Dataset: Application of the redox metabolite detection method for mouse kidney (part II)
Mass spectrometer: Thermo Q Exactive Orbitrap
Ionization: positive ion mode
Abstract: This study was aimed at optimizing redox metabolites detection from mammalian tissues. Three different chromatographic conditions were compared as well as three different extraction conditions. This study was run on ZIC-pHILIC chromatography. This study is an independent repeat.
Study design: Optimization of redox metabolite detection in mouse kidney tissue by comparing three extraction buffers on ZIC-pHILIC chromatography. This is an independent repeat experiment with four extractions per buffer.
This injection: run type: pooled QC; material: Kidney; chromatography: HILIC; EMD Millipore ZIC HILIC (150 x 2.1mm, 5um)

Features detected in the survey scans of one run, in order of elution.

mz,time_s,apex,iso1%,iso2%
250.051,575,6.7e4,-,-
157.122,575,6.3e4,-,-
363.169,576,8.1e5,16,-
275.160,576,6.1e5,-,-
192.024,576,6.0e5,-,-
288.119,576,5.4e5,-,-
194.058,576,5.2e5,-,-
148.012,576,4.6e5,-,-
439.142,576,4.5e5,-,-
86.060,576,4.0e5,-,-
471.104,576,2.8e5,-,-
450.061,576,2.7e5,-,-
288.105,576,2.7e5,-,-
408.162,576,2.4e5,-,-
273.155,576,2.3e5,-,-
333.165,576,2.1e5,-,-
247.165,576,2.0e5,-,-
458.213,576,1.6e5,-,-
228.111,576,1.6e5,-,-
286.176,576,1.5e5,-,-
211.056,576,1.4e5,-,-
156.964,576,1.3e5,-,-
301.187,576,1.2e5,-,-
139.112,576,1.2e5,-,-
303.155,576,1.2e5,-,-
252.159,576,1.2e5,-,-
374.203,576,1.1e5,-,-
445.053,576,1.1e5,-,-
197.041,576,9.9e4,-,-
735.571,576,9.5e4,-,-
214.180,576,8.3e4,-,-
175.071,578,8.7e5,-,-
146.165,578,7.1e5,-,-
87.044,578,4.6e5,-,-
301.150,578,4.3e5,-,-
261.155,578,3.1e5,-,-
113.000,578,3.0e5,-,-
428.079,578,2.8e5,-,-
480.114,578,1.8e5,-,-
337.089,578,1.6e5,-,-
407.269,578,1.2e5,-,-
353.121,578,1.2e5,-,-
365.155,578,1.2e5,-,-
251.185,578,1.1e5,-,-
152.032,578,1.1e5,-,-
138.055,578,9.3e4,-,-
338.119,578,8.4e4,-,-
331.111,579,8.8e5,-,-
148.053,579,7.6e5,-,-
570.125,579,5.6e5,-,-
266.123,579,5.2e5,-,-
152.049,579,4.2e5,-,-
347.085,579,4.2e5,-,-
347.156,579,3.8e5,-,-
260.027,579,3.3e5,-,-
226.038,579,2.5e5,-,-
393.040,579,2.5e5,-,-
568.185,579,2.2e5,-,-
822.685,579,2.1e5,-,-
219.195,579,2.0e5,-,-
245.113,579,2.0e5,-,-
285.090,579,1.9e5,-,-
440.198,579,1.7e5,-,-
115.123,579,1.7e5,-,-
401.063,579,1.7e5,-,-
171.138,579,1.6e5,-,-
125.071,579,1.5e5,-,-
186.007,579,1.4e5,-,-
249.054,579,1.4e5,-,-
338.182,579,1.4e5,-,-
407.080,579,1.3e5,-,-
249.096,579,1.3e5,-,-
151.097,579,1.3e5,-,-
421.322,579,7.3e4,-,-
154.074,581,6.6e5,-,-
548.142,581,5.1e5,-,-
118.056,581,3.9e5,-,-
131.034,581,3.6e5,-,-
314.182,581,3.5e5,-,-
194.085,581,3.1e5,-,-
475.083,581,2.6e5,-,-
317.083,581,2.1e5,-,-
289.175,581,2.0e5,-,-
161.128,581,1.9e5,-,-
564.213,581,1.5e5,-,-
562.096,582,4.3e5,-,-
329.148,582,4.2e5,-,-
311.160,582,2.9e5,-,-
85.048,582,2.7e5,-,-
333.064,582,2.5e5,-,-
227.034,582,2.2e5,-,-
524.185,582,2.1e5,-,-
294.040,582,1.6e5,-,-
546.167,582,1.5e5,-,-
320.145,582,1.3e5,-,-
220.081,582,1.2e5,-,-
616.176,582,1.2e5,-,-
129.139,582,9.2e4,-,-
254.019,584,7.9e5,-,-
222.079,584,6.0e5,-,-
333.116,584,5.2e5,-,-
116.107,584,4.8e5,-,-
101.035,584,4.8e5,-,-
668.156,584,3.1e5,-,-
214.091,584,2.9e5,-,-
703.575,584,2.9e5,-,-
255.134,584,2.6e5,-,-
176.055,584,2.5e5,-,-
734.569,584,2.1e5,-,-
629.136,584,1.9e5,-,-
548.118,584,1.7e5,-,-
386.239,584,1.5e5,-,-
426.183,584,1.5e5,-,-
148.069,585,6.5e5,-,-
262.103,585,3.8e5,-,-
346.197,585,3.6e5,-,-
340.028,585,3.6e5,-,-
217.061,585,2.8e5,-,-
130.061,585,2.7e5,-,-
409.154,585,2.4e5,-,-
353.108,585,2.3e5,-,-
242.059,585,2.2e5,-,-
646.174,585,2.1e5,-,-
85.028,585,2.0e5,-,-
427.151,585,1.9e5,-,-
304.248,585,1.7e5,-,-
77.043,585,1.6e5,-,-
214.082,585,1.5e5,-,-
372.061,585,1.5e5,-,-
110.057,585,1.3e5,-,-
131.118,585,8.0e4,-,-
720.125,587,6.6e5,34,-
320.036,587,3.2e5,-,-
742.107,587,2.8e5,-,-
775.135,587,2.6e5,-,-
516.153,587,2.4e5,-,-
200.164,587,1.7e5,-,-
119.058,588,8.3e5,-,-
111.092,588,4.6e5,-,-
118.066,588,3.8e5,-,-
423.075,588,3.3e5,-,-
483.054,588,1.7e5,-,-
183.734,588,1.2e5,-,-
91.769,588,9.0e4,-,-
421.111,590,6.9e5,-,-
264.047,590,4.9e5,-,-
582.061,590,3.5e5,-,-
743.144,590,2.2e5,-,-
320.074,590,1.6e5,-,-
184.415,590,1.5e5,-,-
412.113,591,6.9e5,-,-
427.106,591,6.9e5,-,-
339.108,591,6.1e5,-,-
263.049,591,5.7e5,-,-
97.991,591,3.3e5,-,-
86.096,591,3.0e5,-,-
222.029,591,2.9e5,-,-
232.986,591,2.9e5,-,-
71.073,591,1.5e5,-,-
402.143,591,1.5e5,-,-
665.119,591,1.4e5,-,-
120.089,591,1.1e5,-,-
151.112,591,9.2e4,-,-
141.139,591,9.0e4,-,-
113.107,592,6.1e5,-,-
306.075,592,5.7e5,-,-
285.119,592,4.3e5,-,-
156.042,592,3.1e5,-,-
710.117,592,3.1e5,-,-
123.040,592,2.6e5,-,-
157.134,592,2.0e5,-,-
296.160,592,1.8e5,-,-
410.058,592,1.7e5,-,-
172.170,592,1.3e5,-,-
80.973,592,1.1e5,-,-
82.014,592,1.1e5,-,-
298.096,594,8.9e5,-,-
271.103,594,7.7e5,-,-
184.087,594,7.6e5,-,-
74.024,594,7.1e5,-,-
230.991,594,6.9e5,-,-
531.136,594,6.0e5,-,-
182.165,594,5.2e5,-,-
144.065,594,4.8e5,-,-
417.187,594,3.7e5,-,-
395.161,594,2.7e5,-,-
252.108,594,2.4e5,-,-
631.114,594,2.1e5,-,-
139.055,594,1.8e5,-,-
441.176,594,1.6e5,-,-
248.053,594,1.4e5,-,-
164.092,594,1.2e5,-,-
184.089,595,5.1e5,-,-
499.240,595,5.0e5,31,-
187.001,595,3.3e5,-,-
321.093,595,1.9e5,-,-
113.071,595,1.3e5,-,-
215.114,595,1.3e5,-,-
100.076,595,1.2e5,-,-
368.425,595,8.7e4,-,-
